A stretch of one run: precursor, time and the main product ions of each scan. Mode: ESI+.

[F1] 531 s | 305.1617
m/z	relative abundance (%)
91.055	16
104.940	10
104.967	14
158.208	21
188.071	9
269.036	11
283.977	12
302.012	9
303.192	13
305.164	100

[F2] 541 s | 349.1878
m/z	relative abundance (%)
90.921	8
206.993	15
217.196	13
224.218	19
282.949	12
304.267	10
347.161	12
347.201	18
347.235	9
349.189	100

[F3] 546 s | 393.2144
m/z	relative abundance (%)
121.028	13
174.189	10
222.055	9
261.147	10
291.166	13
327.243	12
366.832	10
375.219	10
378.341	10
393.215	100

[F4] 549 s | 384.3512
m/z	relative abundance (%)
114.986	16
121.102	14
212.206	29
240.246	15
254.249	26
321.323	20
322.324	42
338.348	100
339.348	49
340.348	15

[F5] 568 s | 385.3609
m/z	relative abundance (%)
114.092	9
125.100	10
142.168	10
177.807	10
237.225	10
321.317	12
338.348	100
339.350	41
340.356	15
343.121	9

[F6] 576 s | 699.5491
m/z	relative abundance (%)
154.060	10
263.134	12
343.239	11
371.169	12
546.863	11
612.931	11
617.519	11
618.494	11
678.136	13
699.544	100

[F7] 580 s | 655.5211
m/z	relative abundance (%)
108.088	7
197.122	7
409.275	7
491.321	6
561.535	6
563.432	6
574.426	6
607.903	8
626.913	8
655.520	100

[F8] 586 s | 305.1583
m/z	relative abundance (%)
182.845	52
184.038	100
216.754	88
303.150	47
303.202	81
303.230	39

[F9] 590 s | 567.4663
m/z	relative abundance (%)
159.050	7
229.925	6
321.165	6
434.657	6
515.434	6
547.347	8
548.535	7
549.873	10
565.286	7
567.467	100

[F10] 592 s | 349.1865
m/z	relative abundance (%)
210.185	8
280.775	12
289.139	8
303.258	11
304.268	14
307.038	11
307.157	6
321.314	7
347.231	7
349.188	100

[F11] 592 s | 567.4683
m/z	relative abundance (%)
129.992	6
233.073	7
329.312	5
359.266	6
418.198	5
539.519	6
564.638	7
565.268	5
565.341	7
567.468	100

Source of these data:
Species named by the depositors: Homo sapiens
Mass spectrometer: maXis
Study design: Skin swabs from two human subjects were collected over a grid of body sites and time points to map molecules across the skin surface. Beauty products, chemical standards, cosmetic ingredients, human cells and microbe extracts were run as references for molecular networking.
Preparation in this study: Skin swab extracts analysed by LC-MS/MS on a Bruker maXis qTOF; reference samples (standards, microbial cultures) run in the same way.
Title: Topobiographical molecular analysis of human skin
